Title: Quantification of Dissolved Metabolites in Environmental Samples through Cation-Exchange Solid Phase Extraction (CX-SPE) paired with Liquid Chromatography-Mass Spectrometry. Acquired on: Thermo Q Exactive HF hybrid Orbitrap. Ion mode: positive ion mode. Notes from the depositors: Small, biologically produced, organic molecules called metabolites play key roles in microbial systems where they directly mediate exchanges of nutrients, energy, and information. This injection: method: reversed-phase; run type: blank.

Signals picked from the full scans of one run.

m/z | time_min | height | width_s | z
122.547 | 0.62 | 4.1e6 | 2 | -
158.003 | 0.63 | 1.5e9 | 2 | -
143.040 | 0.63 | 1.3e9 | 2 | 1
130.008 | 0.63 | 5.9e8 | 2 | 1
102.013 | 0.63 | 2.3e8 | 2 | -
194.966 | 0.63 | 6.1e7 | 2 | -
102.034 | 0.63 | 2.9e7 | 2 | -
172.019 | 0.63 | 2.4e7 | 2 | -
240.927 | 0.63 | 1.5e7 | 2 | -
172.038 | 0.63 | 1.4e7 | 2 | -
328.946 | 0.63 | 1.3e7 | 2 | -
160.007 | 0.63 | 1.2e7 | 2 | -
103.508 | 0.63 | 1.1e7 | 1 | -
116.976 | 0.63 | 9.8e6 | 2 | -
144.037 | 0.63 | 8.7e6 | 2 | -
235.993 | 0.63 | 8.2e6 | 1 | -
213.011 | 0.63 | 7.1e6 | 2 | -
346.912 | 0.63 | 5.8e6 | 2 | -
196.998 | 0.63 | 5.7e6 | 2 | -
240.985 | 0.63 | 5.5e6 | 1 | -
242.924 | 0.63 | 5.5e6 | 2 | -
281.954 | 0.63 | 5.3e6 | 2 | -
300.951 | 0.63 | 5.3e6 | 2 | -
115.516 | 0.63 | 5.1e6 | 1 | -
330.059 | 0.63 | 4.7e6 | 2 | -
270.975 | 0.63 | 4.6e6 | 1 | -
323.967 | 0.63 | 4.4e6 | 1 | -
159.000 | 0.63 | 4.3e6 | 2 | -
213.045 | 0.63 | 4.0e6 | 2 | -
215.008 | 0.63 | 3.7e6 | 2 | -
231.971 | 0.63 | 2.6e6 | 2 | -
480.892 | 0.63 | 2.5e6 | 1 | -
131.534 | 0.63 | 2.5e6 | 2 | -
434.931 | 0.63 | 2.5e6 | 1 | -
180.003 | 0.63 | 2.5e6 | 1 | -
186.034 | 0.63 | 2.5e6 | 2 | -
348.909 | 0.63 | 2.5e6 | 2 | -
452.897 | 0.63 | 2.3e6 | 2 | -
283.951 | 0.63 | 2.3e6 | 2 | -
190.029 | 0.63 | 2.3e6 | 2 | -
